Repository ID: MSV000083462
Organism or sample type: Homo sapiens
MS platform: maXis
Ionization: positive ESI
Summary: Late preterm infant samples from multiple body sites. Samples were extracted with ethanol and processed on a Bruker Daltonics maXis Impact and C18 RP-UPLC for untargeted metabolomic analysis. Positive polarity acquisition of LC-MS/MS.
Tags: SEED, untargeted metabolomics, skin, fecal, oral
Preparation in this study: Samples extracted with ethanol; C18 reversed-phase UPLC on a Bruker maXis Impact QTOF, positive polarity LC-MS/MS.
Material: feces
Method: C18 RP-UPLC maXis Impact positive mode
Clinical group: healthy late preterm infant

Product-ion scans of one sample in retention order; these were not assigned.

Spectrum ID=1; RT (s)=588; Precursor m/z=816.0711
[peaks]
175.1349	4,
389.2543	4,
447.2988	5,
505.3381	4,
563.3797	3,
621.4271	3,
679.4672	4,
737.5078	3,
814.5576	4,
816.0714	100

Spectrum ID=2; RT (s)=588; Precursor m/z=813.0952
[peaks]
117.0916	100,
175.1338	86,
186.1244	67,
389.2517	85,
447.2942	99,
505.3400	80,
563.3821	70,
679.4705	76,
737.5024	59,
795.5474	59

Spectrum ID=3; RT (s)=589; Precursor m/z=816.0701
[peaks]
117.0920	3,
175.1354	4,
186.1240	3,
389.2518	4,
447.2939	5,
505.3334	5,
563.3793	5,
621.4156	3,
814.5560	6,
816.0703	100

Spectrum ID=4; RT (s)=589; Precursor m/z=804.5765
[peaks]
117.0920	67,
175.1340	95,
233.1754	56,
389.2514	71,
447.2972	94,
505.3375	79,
563.3795	59,
621.4248	61,
679.4637	56,
802.8960	100

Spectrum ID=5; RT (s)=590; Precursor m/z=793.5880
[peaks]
87.0454	41,
99.0816	26,
108.0872	55,
115.0757	39,
117.0918	100,
137.1078	33,
157.1246	61,
175.1337	90,
233.1758	37,
291.2201	20

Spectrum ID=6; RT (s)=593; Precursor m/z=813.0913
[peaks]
115.0764	60,
117.0904	52,
175.1346	61,
186.1255	68,
389.2544	100,
447.2944	93,
505.3372	85,
563.3829	71,
621.4230	60,
679.4661	58

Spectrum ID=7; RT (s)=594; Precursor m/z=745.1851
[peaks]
184.0740	6,
233.1772	6,
409.2716	6,
438.2867	8,
525.3537	7,
554.3758	7,
563.3787	6,
621.4238	6,
737.5049	8,
745.1857	100

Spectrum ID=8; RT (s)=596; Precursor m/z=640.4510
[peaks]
173.1551	4,
252.2677	4,
264.2689	18,
265.2728	12,
278.2873	7,
279.2845	5,
282.2824	4,
337.1115	4,
619.6227	8,
640.4495	100

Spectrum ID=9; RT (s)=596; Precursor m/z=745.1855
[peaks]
409.2725	7,
409.7690	7,
447.2996	6,
467.3159	10,
505.3379	6,
525.3608	6,
554.3713	6,
679.4608	5,
737.5092	6,
745.1865	100

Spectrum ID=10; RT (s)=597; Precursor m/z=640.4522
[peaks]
173.1525	4,
250.2551	4,
264.2703	20,
265.2733	13,
266.2832	4,
278.2818	9,
279.2867	8,
282.2781	8,
619.6285	6,
640.4512	100

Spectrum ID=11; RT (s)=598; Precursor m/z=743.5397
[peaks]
117.0910	77,
409.2739	100,
438.2939	68,
447.2971	67,
467.3115	60,
496.8336	77,
525.3635	86,
621.4196	66,
679.4651	68,
737.5031	80

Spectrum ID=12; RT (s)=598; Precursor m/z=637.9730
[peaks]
173.1545	11,
250.2550	26,
252.2689	17,
264.2698	100,
265.2730	25,
278.2862	43,
279.2867	16,
282.2816	24,
296.2974	8,
618.6232	25

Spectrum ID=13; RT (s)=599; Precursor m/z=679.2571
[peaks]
337.1074	45,
338.1093	9,
365.1384	100,
366.1418	24,
367.1437	2

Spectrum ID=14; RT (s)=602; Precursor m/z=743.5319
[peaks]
117.0938	59,
175.1348	52,
389.2492	48,
409.2710	65,
438.2912	87,
447.3001	100,
467.3088	69,
496.3336	47,
505.3287	47,
679.4664	58

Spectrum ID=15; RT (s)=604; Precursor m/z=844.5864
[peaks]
117.0918	4,
175.1339	4,
186.1250	4,
389.2505	4,
447.2957	7,
505.3407	5,
563.3819	5,
621.4186	4,
679.4684	5,
844.5881	100

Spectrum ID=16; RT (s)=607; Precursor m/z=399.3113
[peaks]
105.0372	5,
115.9650	13,
116.9750	7,
118.9675	5,
133.9753	7,
163.0756	6,
399.3106	100

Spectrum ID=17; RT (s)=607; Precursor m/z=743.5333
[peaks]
117.0920	79,
380.2465	72,
409.2668	63,
438.2868	75,
467.3109	100,
467.8134	66,
496.3320	79,
525.3570	70,
563.3807	63,
737.5040	68

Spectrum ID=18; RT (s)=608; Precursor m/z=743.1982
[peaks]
117.0915	87,
186.1239	57,
313.2006	62,
380.2491	65,
409.2695	99,
438.2895	100,
467.3126	61,
505.3382	64,
563.3846	64,
621.4174	66

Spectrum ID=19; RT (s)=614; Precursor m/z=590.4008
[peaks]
117.0912	4,
174.0731	5,
175.1346	5,
232.1134	5,
249.0644	6,
307.1015	6,
365.1436	5,
447.3022	5,
505.3460	5,
590.4047	100

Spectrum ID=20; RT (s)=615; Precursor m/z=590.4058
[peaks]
117.0911	5,
174.0736	5,
175.0752	4,
203.0930	4,
249.0645	4,
389.2476	6,
447.2992	5,
481.2301	4,
505.3370	4,
590.4040	100

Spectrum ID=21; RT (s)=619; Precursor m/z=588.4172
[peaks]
174.0714	20,
175.0929	20,
232.1143	29,
290.1560	23,
331.2039	23,
389.2498	33,
475.9982	27,
558.0174	100,
559.0284	24,
586.0513	56

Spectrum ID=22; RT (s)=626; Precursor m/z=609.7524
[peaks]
117.0902	3,
174.0717	5,
249.0658	4,
266.2858	3,
307.1079	3,
389.2506	3,
447.2899	4,
505.3342	3,
563.3759	3,
609.7513	100

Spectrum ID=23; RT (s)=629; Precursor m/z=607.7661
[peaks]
117.0934	49,
174.0717	66,
203.0942	60,
232.1147	65,
261.1347	53,
380.2497	46,
389.2525	78,
447.2892	100,
505.3375	52,
563.3796	61

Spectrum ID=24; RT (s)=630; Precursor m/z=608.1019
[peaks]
117.0925	100,
155.0824	100,
174.0723	92,
203.0913	63,
389.2527	98,
438.2910	68,
447.2929	100,
505.3431	77,
539.2828	60,
563.3817	94

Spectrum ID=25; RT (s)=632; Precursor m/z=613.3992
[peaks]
174.0713	10,
203.0943	10,
232.1110	10,
249.0614	13,
307.1054	9,
447.2932	11,
609.7516	37,
610.0863	100,
610.4183	48,
610.7489	20

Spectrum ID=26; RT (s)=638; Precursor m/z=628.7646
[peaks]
117.0935	6,
174.0738	5,
232.1163	5,
389.2522	5,
409.2696	5,
447.2941	7,
505.3376	8,
563.3809	6,
621.4146	6,
628.7641	100

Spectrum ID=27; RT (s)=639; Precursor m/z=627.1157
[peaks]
409.2727	3,
438.2870	4,
447.2908	4,
477.9977	3,
479.9993	3,
542.0143	7,
621.4106	3,
623.0350	10,
624.0368	100,
625.0379	15

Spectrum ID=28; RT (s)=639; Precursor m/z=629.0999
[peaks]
174.0716	5,
203.0946	4,
331.2100	4,
380.2470	5,
389.2524	6,
438.2847	5,
447.2933	5,
563.3781	7,
621.4215	6,
629.0988	100

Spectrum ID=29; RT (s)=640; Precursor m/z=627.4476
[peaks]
117.0917	7,
313.2000	6,
389.2538	7,
409.2640	9,
447.2974	6,
505.3331	6,
542.0121	10,
563.3808	5,
624.0371	100,
625.0439	21

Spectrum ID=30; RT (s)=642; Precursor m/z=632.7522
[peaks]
264.2693	6,
505.3325	7,
539.2726	7,
621.4213	11,
628.7677	9,
629.1025	48,
629.4327	100,
629.7721	56,
630.1028	26,
630.4409	8

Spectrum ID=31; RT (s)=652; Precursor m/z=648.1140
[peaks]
174.0713	6,
337.1056	73,
338.1085	13,
389.2505	8,
438.2861	6,
447.2953	7,
505.3329	8,
563.3752	7,
621.4218	5,
648.1118	100

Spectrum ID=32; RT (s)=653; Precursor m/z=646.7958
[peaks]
117.0930	22,
186.1275	21,
337.1064	100,
380.2496	30,
409.2687	21,
438.2887	33,
447.2926	23,
467.3169	23,
505.3354	30,
621.4136	24

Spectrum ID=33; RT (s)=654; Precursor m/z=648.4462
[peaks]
117.0914	6,
337.1059	52,
338.1101	8,
389.2534	9,
409.2646	7,
438.2922	6,
447.2956	10,
505.3365	6,
621.4227	7,
648.4453	100

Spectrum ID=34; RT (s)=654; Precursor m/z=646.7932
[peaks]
117.0899	26,
203.0949	22,
337.1046	100,
380.2538	24,
389.2527	25,
438.2904	24,
438.7975	19,
505.3331	41,
563.3795	23,
621.4202	27

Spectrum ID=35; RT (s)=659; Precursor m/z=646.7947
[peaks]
232.1158	28,
331.2092	30,
337.1059	100,
389.2565	34,
409.2660	27,
438.2943	39,
447.2950	70,
505.3339	41,
563.3762	43,
621.4153	46

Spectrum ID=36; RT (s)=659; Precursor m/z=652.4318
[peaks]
203.0936	11,
249.0638	8,
307.1046	8,
337.1065	100,
338.1104	21,
505.3403	7,
621.4186	7,
648.7827	36,
649.1144	64,
649.4587	18

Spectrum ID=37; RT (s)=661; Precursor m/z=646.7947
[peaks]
117.0921	29,
203.0901	23,
337.1053	100,
380.2495	24,
389.2505	39,
447.2954	47,
467.3078	21,
505.3459	43,
563.3816	30,
621.4272	31

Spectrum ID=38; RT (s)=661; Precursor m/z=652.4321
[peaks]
174.0691	8,
203.0932	13,
232.1127	7,
337.1057	100,
338.1121	23,
447.2917	7,
648.4493	6,
648.7783	29,
649.1174	50,
649.4490	14

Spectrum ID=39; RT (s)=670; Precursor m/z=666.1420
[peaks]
117.0921	84,
157.1239	49,
409.2754	81,
438.2949	53,
447.2958	100,
467.3129	86,
496.3404	80,
505.3376	63,
563.3768	58,
621.4180	55

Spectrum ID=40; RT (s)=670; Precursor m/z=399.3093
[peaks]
115.9639	19,
116.9724	6,
117.9622	4,
118.9688	5,
149.9836	5,
399.3087	100

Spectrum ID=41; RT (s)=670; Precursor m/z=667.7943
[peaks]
117.0914	4,
331.2154	4,
380.2496	6,
389.2525	7,
438.2879	6,
447.2959	6,
467.3098	6,
563.3780	6,
621.4312	6,
667.7923	100

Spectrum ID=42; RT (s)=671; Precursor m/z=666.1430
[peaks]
380.2468	61,
389.2526	71,
409.2727	66,
438.2863	81,
447.2899	80,
467.3147	71,
496.3266	61,
505.3278	61,
563.3766	100,
621.4253	88

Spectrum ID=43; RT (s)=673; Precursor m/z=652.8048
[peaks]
87.0472	6,
99.0801	4,
108.0871	14,
117.0915	8,
137.1088	6,
175.1314	9,
337.1057	100,
338.1082	22,
447.2947	3,
563.3763	4

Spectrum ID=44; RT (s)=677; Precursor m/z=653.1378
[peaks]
87.0440	6,
117.0903	5,
137.1044	4,
157.1237	9,
175.1331	11,
337.1050	100,
338.1118	14,
447.2926	4,
505.3341	4,
621.4150	8

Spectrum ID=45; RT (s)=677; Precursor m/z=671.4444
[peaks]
175.0721	5,
232.1129	7,
247.0460	5,
621.4290	5,
667.4633	12,
667.7957	98,
668.1271	100,
668.4594	86,
668.8003	25,
669.1334	9

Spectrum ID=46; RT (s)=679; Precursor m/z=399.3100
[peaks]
115.9635	8,
117.9591	8,
133.9747	4,
248.0665	4,
325.1507	4,
352.6808	13,
353.6776	6,
399.3096	100

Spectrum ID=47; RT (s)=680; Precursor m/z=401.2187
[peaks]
115.9658	15,
116.9714	9,
117.9602	7,
118.9671	6,
133.9733	9,
135.9686	5,
189.1649	6,
352.6788	26,
353.1810	7,
399.3098	100

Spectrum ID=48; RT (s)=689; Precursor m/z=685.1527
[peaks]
351.2260	69,
389.2542	61,
409.2670	94,
438.7945	79,
447.2944	100,
496.3275	57,
554.3743	58,
563.3754	81,
621.4192	93,
679.4581	59

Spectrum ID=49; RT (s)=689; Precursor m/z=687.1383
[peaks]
117.0915	6,
389.2532	6,
409.2711	8,
438.2940	6,
447.2912	13,
505.3332	6,
525.3549	5,
563.3748	7,
679.4581	8,
687.1396	100

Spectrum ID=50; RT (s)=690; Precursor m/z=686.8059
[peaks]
389.2508	9,
409.2642	7,
438.2898	8,
447.2953	10,
496.3339	5,
505.3354	7,
563.3791	5,
621.4236	7,
679.4545	6,
686.8077	100

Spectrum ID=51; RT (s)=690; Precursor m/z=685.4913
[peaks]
380.2433	68,
389.2512	69,
409.2751	62,
438.2907	69,
447.2927	100,
467.3076	77,
496.3322	79,
505.3349	79,
525.3566	68,
679.4637	84

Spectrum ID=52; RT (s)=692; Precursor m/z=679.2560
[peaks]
337.1048	52,
338.1095	15,
365.1371	100,
366.1389	19,
409.2730	8,
438.2845	10,
447.2922	17,
467.3163	9,
496.3285	11,
525.3527	8

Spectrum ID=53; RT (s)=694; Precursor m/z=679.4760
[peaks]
117.0909	8,
337.1047	55,
338.1115	13,
365.1381	100,
366.1388	33,
447.2943	9,
467.3068	8,
505.3376	9,
563.3761	8,
621.4206	9

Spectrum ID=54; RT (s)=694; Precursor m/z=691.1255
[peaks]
261.1358	8,
307.1022	5,
423.1933	8,
563.3782	5,
621.4199	7,
687.1467	13,
687.4740	100,
687.8110	77,
688.1432	34,
688.4736	12

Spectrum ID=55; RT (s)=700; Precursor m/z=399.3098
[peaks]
115.9637	11,
116.9747	6,
117.9614	4,
133.9728	5,
399.3092	100

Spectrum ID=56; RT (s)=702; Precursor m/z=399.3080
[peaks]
115.9638	16,
116.9729	5,
117.9600	7,
399.3102	100

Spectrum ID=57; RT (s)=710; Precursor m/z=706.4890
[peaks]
365.1370	45,
366.1411	11,
438.2878	6,
467.3130	6,
496.3323	6,
525.3517	6,
525.8547	7,
554.3804	7,
679.4639	7,
706.4871	100

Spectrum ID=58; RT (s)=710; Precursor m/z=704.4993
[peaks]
365.1367	100,
389.2527	20,
409.2693	14,
438.2884	19,
447.2968	28,
467.3146	19,
496.3339	24,
505.3421	16,
563.3793	21,
621.4197	20

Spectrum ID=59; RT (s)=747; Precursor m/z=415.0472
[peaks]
105.0340	29,
149.0601	100,
150.0608	8,
150.9830	9,
168.9935	4,
195.0091	9,
212.9837	9,
230.9937	4,
238.9992	15,
283.0262	21
